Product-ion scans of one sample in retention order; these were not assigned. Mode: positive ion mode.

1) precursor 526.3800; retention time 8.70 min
	104.1065 / 5
	184.0730 / 100
	185.0767 / 41
	186.0773 / 28
	199.1317 / 3
	274.1894 / 3
	283.2633 / 3
	508.3652 / 3
	526.3795 / 21

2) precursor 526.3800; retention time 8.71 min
	184.0622 / 94
	185.0453 / 34
	186.0459 / 21
	327.1881 / 4
	506.4279 / 4
	507.4173 / 47
	508.3938 / 100
	509.3666 / 9

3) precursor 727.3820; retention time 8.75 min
	215.2058 / 3
	327.2787 / 20
	328.2741 / 11
	378.4662 / 4
	427.0669 / 4
	453.3360 / 4
	461.1116 / 5
	490.2849 / 15
	538.4447 / 4
	546.1517 / 7
	567.2548 / 4
	571.4955 / 4
	579.9538 / 3
	607.1210 / 5
	612.5342 / 4
	624.3049 / 14
	629.4798 / 10
	633.4072 / 4
	641.4181 / 8
	642.4688 / 14
	643.9116 / 5
	644.6312 / 10
	645.4740 / 19
	646.7208 / 5
	651.3035 / 5
	653.1139 / 6
	665.8594 / 8
	667.4384 / 55
	669.0899 / 100
	686.3088 / 5
	689.3369 / 7
	691.4667 / 35
	693.2982 / 8
	709.2636 / 44
	710.0869 / 4
	718.0970 / 6

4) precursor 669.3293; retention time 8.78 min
	181.0258 / 17
	189.0310 / 3
	227.0469 / 3
	245.0935 / 7
	283.1089 / 12
	313.1195 / 32
	339.1717 / 3
	353.1875 / 3
	369.1821 / 100
	383.1978 / 3
	501.1435 / 4
	557.2059 / 54
	613.2678 / 94
	669.3304 / 42

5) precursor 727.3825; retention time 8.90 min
	139.9209 / 6
	164.9190 / 10
	175.0600 / 5
	184.0729 / 10
	246.9764 / 5
	266.0096 / 5
	327.2262 / 100
	328.2287 / 23
	451.4881 / 6
	478.7109 / 6
	488.5012 / 5
	539.3678 / 6
	549.8719 / 6
	553.9324 / 5
	565.3743 / 5
	601.7302 / 7

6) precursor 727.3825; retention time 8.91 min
	184.1101 / 9
	327.1813 / 100
	328.2248 / 34
	329.2173 / 8
	371.3507 / 4
	423.0289 / 4
	444.2578 / 5
	444.9545 / 3
	469.0947 / 5
	496.2224 / 3
	527.4465 / 3
	561.4657 / 4
	585.6285 / 7
	601.3112 / 4
	607.4246 / 7
	624.4240 / 3
	641.4769 / 7
	642.5366 / 6
	644.4861 / 6
	645.4535 / 14
	654.4171 / 4
	664.9728 / 5
	665.8004 / 5
	666.4494 / 13
	667.3756 / 37
	668.3588 / 18
	669.3996 / 58
	671.3015 / 3
	685.3023 / 4
	690.7909 / 6
	691.5358 / 28
	693.3377 / 4
	705.2413 / 18
	708.4843 / 8
	709.6195 / 20
	727.3843 / 97

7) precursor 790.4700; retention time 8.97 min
	267.1454 / 4
	443.5076 / 5
	485.2991 / 5
	506.2414 / 7
	539.0836 / 4
	545.1140 / 4
	546.3656 / 22
	547.4803 / 4
	591.3682 / 37
	592.2119 / 4
	605.5709 / 16
	606.4698 / 5
	632.5178 / 4
	641.3208 / 7
	658.8688 / 4
	663.5992 / 4
	666.5563 / 4
	684.4018 / 5
	705.2815 / 4
	707.5643 / 27
	708.5831 / 15
	716.4736 / 4
	718.4373 / 4
	726.5326 / 4
	729.6176 / 9
	730.5388 / 21
	731.4681 / 9
	732.5504 / 18
	733.8962 / 7
	740.5422 / 6
	754.3530 / 17
	758.4801 / 10
	771.6813 / 13
	772.6354 / 72
	773.5945 / 100
	781.0859 / 4

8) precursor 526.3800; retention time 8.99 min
	104.1066 / 39
	105.1099 / 13
	184.0730 / 100
	185.0766 / 35
	186.0773 / 21
	507.3620 / 5
	508.3656 / 10
	526.3762 / 25

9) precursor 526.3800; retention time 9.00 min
	184.0761 / 28
	185.0404 / 9
	186.0321 / 3
	506.5645 / 4
	507.4093 / 100
	508.3519 / 52

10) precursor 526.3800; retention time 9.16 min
	104.1066 / 43
	105.1098 / 13
	184.0729 / 100
	185.0765 / 39
	186.0773 / 28
	343.3121 / 2
	508.3648 / 12
	526.3757 / 32

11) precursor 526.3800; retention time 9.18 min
	184.0436 / 28
	185.0599 / 11
	186.0479 / 5
	506.4111 / 4
	507.4208 / 58
	508.3608 / 100
	509.3846 / 2

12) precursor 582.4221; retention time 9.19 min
	104.1070 / 7
	165.0314 / 4
	283.2626 / 100
	297.1241 / 5
	298.1279 / 3
	353.1869 / 12
	354.1898 / 22
	473.3223 / 2
	525.2206 / 3
	526.2200 / 17

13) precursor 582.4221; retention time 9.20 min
	283.2262 / 22
	283.9734 / 3
	315.2326 / 2
	353.1616 / 5
	354.1724 / 8
	441.9129 / 2
	523.2299 / 2
	524.3158 / 34
	525.2618 / 8
	526.1843 / 45
	527.2559 / 4
	546.4724 / 2
	553.1154 / 3
	564.3378 / 12
	565.3937 / 100
	566.1500 / 2
	573.2299 / 6

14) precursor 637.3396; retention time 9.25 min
	165.0309 / 14
	229.0987 / 2
	239.0829 / 2
	241.0622 / 6
	297.1246 / 13
	353.1872 / 99
	393.0857 / 3
	525.1527 / 3
	525.2199 / 23
	581.2816 / 98
	637.3408 / 100

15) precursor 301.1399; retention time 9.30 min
	114.1146 / 6
	213.1604 / 9
	214.1012 / 5
	215.2298 / 6
	245.1790 / 16
	255.0775 / 5
	273.2983 / 6
	282.3177 / 16
	283.3039 / 100
	284.3240 / 59

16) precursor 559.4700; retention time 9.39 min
	277.2566 / 3
	279.2199 / 4
	291.2598 / 4
	293.1969 / 3
	305.2330 / 5
	307.2925 / 4
	319.2778 / 5
	321.2209 / 5
	333.3463 / 3
	371.3438 / 4
	375.3425 / 3
	389.3840 / 5
	391.3583 / 3
	397.3959 / 4
	403.3377 / 5
	405.4059 / 3
	411.4024 / 5
	415.3347 / 4
	417.4564 / 11
	425.2365 / 5
	429.3119 / 5
	431.4281 / 5
	433.4056 / 5
	443.3662 / 5
	447.4723 / 7
	461.3792 / 8
	475.3677 / 5
	489.4113 / 5
	505.4120 / 9
	513.4225 / 4
	523.4614 / 53
	540.5356 / 6
	541.4536 / 100
	542.3101 / 12
	550.5097 / 3
	559.4745 / 75

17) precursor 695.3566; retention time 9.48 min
	103.0610 / 3
	128.9532 / 4
	164.9210 / 5
	168.0024 / 3
	177.0460 / 4
	184.0730 / 16
	205.2493 / 3
	251.9655 / 3
	267.8569 / 3
	278.0377 / 4
	322.0472 / 3
	559.6916 / 3
	613.4046 / 5
	637.3641 / 100

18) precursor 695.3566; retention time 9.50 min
	184.0828 / 2
	199.1996 / 2
	307.3107 / 4
	457.1285 / 3
	564.4613 / 6
	575.5628 / 5
	597.5420 / 5
	609.6791 / 3
	610.3405 / 4
	612.7104 / 4
	613.4703 / 14
	619.3092 / 3
	621.3799 / 2
	623.2132 / 2
	632.3597 / 4
	633.6381 / 4
	635.3680 / 23
	636.4052 / 3
	637.4315 / 100
	649.5780 / 2
	651.4667 / 3
	659.4880 / 6
	673.6685 / 2
	676.0173 / 2
	677.5606 / 24
	678.5383 / 14
	684.5925 / 5

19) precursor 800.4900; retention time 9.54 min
	470.0504 / 19
	612.6064 / 10
	613.3751 / 11
	633.6397 / 47
	634.4323 / 15
	636.7514 / 9
	638.1356 / 19
	639.3351 / 9
	657.3697 / 16
	659.4411 / 9
	664.7009 / 9
	666.8399 / 9
	684.8307 / 17
	697.1018 / 11
	709.5893 / 12
	715.4190 / 47
	716.2906 / 16
	717.5055 / 12
	718.4938 / 50
	719.3416 / 36
	724.0503 / 9
	725.2992 / 16
	726.4739 / 40
	727.3732 / 18
	737.4290 / 14
	740.2314 / 71
	741.0239 / 12
	741.7390 / 11
	742.4908 / 34
	755.3104 / 13
	757.9019 / 12
	764.0070 / 11
	782.2751 / 100
	783.2833 / 23
	790.1568 / 30
	791.2622 / 21

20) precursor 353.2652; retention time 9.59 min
	109.1008 / 1
	123.1164 / 1
	164.9201 / 1
	353.2657 / 100

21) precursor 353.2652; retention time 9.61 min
	162.9888 / 5
	174.1783 / 8
	179.1833 / 8
	181.2212 / 17
	209.2350 / 8
	211.0888 / 12
	218.1130 / 8
	219.1920 / 12
	221.2266 / 13
	223.2060 / 7
	230.2167 / 5
	235.2638 / 5
	243.2877 / 8
	253.2731 / 4
	261.2670 / 16
	265.0639 / 4
	275.3417 / 7
	279.2126 / 55
	280.0956 / 5
	293.1650 / 57
	295.2081 / 11
	297.2458 / 19
	299.2687 / 5
	309.3657 / 12
	312.2448 / 7
	317.3721 / 42
	319.1455 / 9
	322.2584 / 6
	335.4071 / 100
	336.3576 / 12

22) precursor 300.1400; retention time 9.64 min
	127.0897 / 4
	169.0232 / 5
	207.2035 / 2
	211.0915 / 3
	215.0435 / 5
	216.0185 / 3
	234.7712 / 2
	239.0910 / 8
	240.0904 / 7
	244.0985 / 5
	258.7701 / 4
	264.1778 / 4
	271.9403 / 2
	283.1690 / 100
	284.0067 / 3

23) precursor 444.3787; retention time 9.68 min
	121.8678 / 34
	128.9534 / 57
	142.9201 / 28
	145.1044 / 73
	166.1715 / 39
	204.9396 / 43
	238.1563 / 40
	249.7653 / 31
	280.9007 / 59
	300.1421 / 100
	426.3719 / 40

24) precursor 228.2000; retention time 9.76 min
	97.0640 / 4
	109.1214 / 3
	129.1159 / 3
	175.1007 / 38
	193.1312 / 90
	210.1755 / 17
	211.1711 / 100

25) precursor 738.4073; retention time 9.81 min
	191.1429 / 2
	213.1249 / 12
	530.2625 / 1
	532.2780 / 1
	548.2729 / 22
	738.4072 / 100

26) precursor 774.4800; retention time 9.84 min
	481.3034 / 7
	503.0508 / 8
	531.3519 / 7
	551.3018 / 9
	565.4139 / 29
	568.1793 / 12
	595.3671 / 9
	601.6175 / 9
	624.1387 / 8
	633.2409 / 10
	648.6320 / 11
	653.3666 / 11
	654.5342 / 10
	658.2273 / 12
	675.4155 / 8
	689.1583 / 34
	692.1870 / 45
	693.2714 / 58
	700.5071 / 12
	711.2463 / 16
	714.1608 / 69
	715.3434 / 52
	716.2970 / 83
	717.2556 / 30
	718.3068 / 33
	731.4542 / 14
	734.2534 / 7
	737.7932 / 12
	738.8735 / 18
	741.4031 / 14
	742.4968 / 23
	744.1671 / 22
	746.8193 / 9
	755.9587 / 57
	756.8265 / 100
	757.5159 / 97

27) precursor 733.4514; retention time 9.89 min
	184.1935 / 10
	265.0490 / 5
	495.8902 / 5
	547.2694 / 5
	548.4346 / 17
	579.5807 / 5
	595.4965 / 13
	602.2711 / 6
	603.7031 / 6
	604.4149 / 21
	613.2055 / 10
	618.2002 / 6
	633.4918 / 6
	635.4316 / 27
	637.5009 / 8
	648.4655 / 14
	649.2803 / 5
	651.4901 / 36
	659.5883 / 15
	660.4559 / 11
	673.3904 / 51
	674.4816 / 15
	675.4739 / 45
	677.5294 / 7
	688.5822 / 6
	689.3835 / 4
	695.5158 / 4
	697.4369 / 28
	698.5188 / 20
	699.4288 / 6
	703.0649 / 5
	705.5030 / 5
	715.5790 / 40
	716.4779 / 100
	724.5084 / 20
	725.4800 / 19

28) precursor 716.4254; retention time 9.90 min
	151.0884 / 6
	165.1356 / 4
	179.0941 / 3
	184.0892 / 4
	191.0840 / 9
	207.1184 / 60
	285.1338 / 9
	410.1389 / 100
	426.1417 / 4
	466.2524 / 2
	503.3117 / 5
	508.3539 / 5
	510.3862 / 4
	546.2844 / 3
	548.0638 / 56
	597.4246 / 2
	604.3445 / 19
	618.5543 / 2
	631.2830 / 3
	635.2281 / 5
	642.3115 / 2
	656.4352 / 4
	657.5225 / 7
	658.4427 / 5
	659.6455 / 7
	660.4669 / 37
	698.4932 / 7
	699.4865 / 16

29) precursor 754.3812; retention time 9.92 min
	184.1991 / 19
	219.2457 / 13
	535.4286 / 20
	548.3574 / 21
	552.4295 / 10
	564.2405 / 74
	613.2952 / 12
	621.5026 / 41
	622.3184 / 9
	626.5295 / 10
	634.6829 / 25
	638.5397 / 8
	643.6050 / 12
	651.2334 / 15
	656.5158 / 14
	657.5548 / 16
	669.4714 / 57
	672.2970 / 35
	673.3580 / 28
	678.5625 / 21
	692.8192 / 11
	694.2327 / 100
	695.6580 / 18
	696.4696 / 66
	697.4630 / 18
	698.3149 / 22
	711.4540 / 11
	712.3372 / 11
	716.4823 / 8
	718.1537 / 23
	722.1667 / 11
	727.1966 / 10
	736.3675 / 84
	737.5360 / 39
	744.6981 / 55
	745.5873 / 26

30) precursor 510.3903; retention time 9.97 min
	104.0264 / 65
	168.0309 / 3
	184.0188 / 30
	220.9670 / 2
	237.1786 / 3
	283.3030 / 3
	327.3763 / 7
	397.2974 / 3
	420.7193 / 2
	425.0461 / 2
	428.8767 / 3
	433.3639 / 15
	446.2309 / 2
	449.4018 / 8
	450.3117 / 7
	451.3298 / 28
	452.2902 / 8
	460.5062 / 3
	467.0533 / 3
	474.4376 / 5
	475.3527 / 2
	478.3195 / 4
	491.5208 / 8
	492.3905 / 75
	493.3999 / 100
	501.8150 / 4
	510.3828 / 81

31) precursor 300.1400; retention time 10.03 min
	123.0237 / 2
	128.1448 / 3
	160.8591 / 2
	196.9679 / 3
	200.1282 / 5
	205.1161 / 2
	215.0836 / 2
	217.2051 / 3
	240.2672 / 10
	241.2715 / 12
	242.2941 / 3
	250.1863 / 3
	255.2524 / 7
	256.2360 / 5
	257.8122 / 3
	259.0478 / 9
	271.8414 / 5
	282.1576 / 25
	283.1969 / 100

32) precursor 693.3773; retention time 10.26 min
	184.0544 / 12
	199.2237 / 4
	297.1037 / 5
	356.0953 / 5
	525.3632 / 4
	568.5778 / 4
	573.3869 / 31
	575.4001 / 7
	577.3621 / 7
	581.4858 / 6
	592.5244 / 6
	593.4195 / 7
	594.4773 / 9
	595.5775 / 27
	607.5129 / 10
	608.5172 / 14
	610.3503 / 7
	611.3833 / 50
	617.4184 / 8
	629.3654 / 21
	630.5209 / 6
	632.4598 / 15
	633.4420 / 43
	634.6003 / 19
	635.4398 / 100
	636.1080 / 6
	649.0283 / 7
	655.4299 / 5
	657.3016 / 12
	658.4255 / 5
	665.5864 / 5
	674.4845 / 15
	675.4687 / 55
	676.5143 / 33
	681.6317 / 14
	684.3278 / 10

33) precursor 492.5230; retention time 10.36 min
	114.9797 / 5
	132.0065 / 16
	132.9904 / 2
	156.0065 / 11
	173.0329 / 100
	434.4705 / 12
	492.5237 / 4

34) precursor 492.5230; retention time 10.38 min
	114.9481 / 9
	131.9596 / 11
	155.9858 / 12
	172.9940 / 100
	433.4350 / 6
	434.4695 / 36
	474.4076 / 4

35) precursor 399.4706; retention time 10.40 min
	129.1036 / 4
	199.1101 / 10
	227.1430 / 2
	255.1116 / 26
	273.1826 / 5
	287.1231 / 2
	296.2807 / 4
	299.1671 / 64
	311.2751 / 75
	339.1198 / 4
	341.2046 / 4
	343.0912 / 2
	353.2741 / 10
	355.3469 / 3
	357.2414 / 2
	358.4281 / 100
	363.1917 / 2
	376.4172 / 5
	381.2712 / 25
	382.2049 / 4

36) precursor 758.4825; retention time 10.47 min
	147.0663 / 4
	149.0468 / 4
	153.8431 / 4
	153.9786 / 5
	164.9194 / 8
	169.0878 / 4
	184.0730 / 100
	260.9426 / 4
	281.0513 / 10
	319.7969 / 4
	326.9536 / 4
	341.0171 / 11
	361.6968 / 4
	412.4380 / 4
	483.0638 / 4
	497.8466 / 6
	535.6513 / 4
	545.6479 / 4
	555.5492 / 4
	575.4264 / 16
	712.1238 / 4
	715.2690 / 4

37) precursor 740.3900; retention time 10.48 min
	309.1985 / 13
	529.4872 / 2
	548.2977 / 16
	549.2841 / 61
	550.2368 / 76
	557.4257 / 6
	592.1779 / 4
	624.6583 / 4
	658.2997 / 3
	664.4381 / 4
	680.5689 / 9
	681.4177 / 100
	682.6558 / 15
	721.5015 / 4
	723.4123 / 36
	724.1061 / 2
	732.4535 / 2

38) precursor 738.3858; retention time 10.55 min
	229.1293 / 3
	465.4898 / 2
	548.2234 / 100
	549.0961 / 4
	618.5343 / 4
	656.3376 / 4
	677.6167 / 3
	678.4813 / 3
	679.5098 / 5
	680.6414 / 3
	720.1747 / 8
	720.9261 / 9
	721.6558 / 7

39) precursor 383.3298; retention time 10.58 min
	157.1387 / 3
	175.1839 / 2
	191.2032 / 2
	239.2488 / 2
	247.2225 / 7
	257.3167 / 2
	271.1587 / 3
	309.3368 / 2
	313.3276 / 2
	323.2204 / 100
	324.2270 / 15
	325.1284 / 4
	327.0100 / 2
	341.2552 / 4
	342.2692 / 5
	365.2434 / 37
	366.2425 / 8

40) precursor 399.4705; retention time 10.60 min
	111.0742 / 2
	129.0522 / 4
	157.1135 / 5
	171.0442 / 4
	174.9352 / 4
	185.1139 / 4
	189.0890 / 17
	199.1198 / 20
	203.0152 / 9
	217.0521 / 3
	225.2019 / 2
	231.0576 / 8
	245.1555 / 4
	255.2696 / 33
	259.0810 / 4
	267.1587 / 3
	269.2112 / 4
	273.1027 / 13
	283.1458 / 2
	287.1135 / 8
	299.1715 / 99
	300.3382 / 3
	301.2580 / 12
	302.2349 / 5
	311.2967 / 100
	311.9062 / 2
	315.1595 / 3
	339.2815 / 6
	341.1348 / 6
	343.0952 / 5
	355.2663 / 3
	357.3416 / 2
	358.3896 / 32
	363.3453 / 3
	381.3062 / 44
	382.3221 / 15

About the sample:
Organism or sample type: Homo sapiens
Instrument: LTQ Velos ETD
Material: blood plasma
Method: LC-MS/MS lipidomics, positive mode
Clinical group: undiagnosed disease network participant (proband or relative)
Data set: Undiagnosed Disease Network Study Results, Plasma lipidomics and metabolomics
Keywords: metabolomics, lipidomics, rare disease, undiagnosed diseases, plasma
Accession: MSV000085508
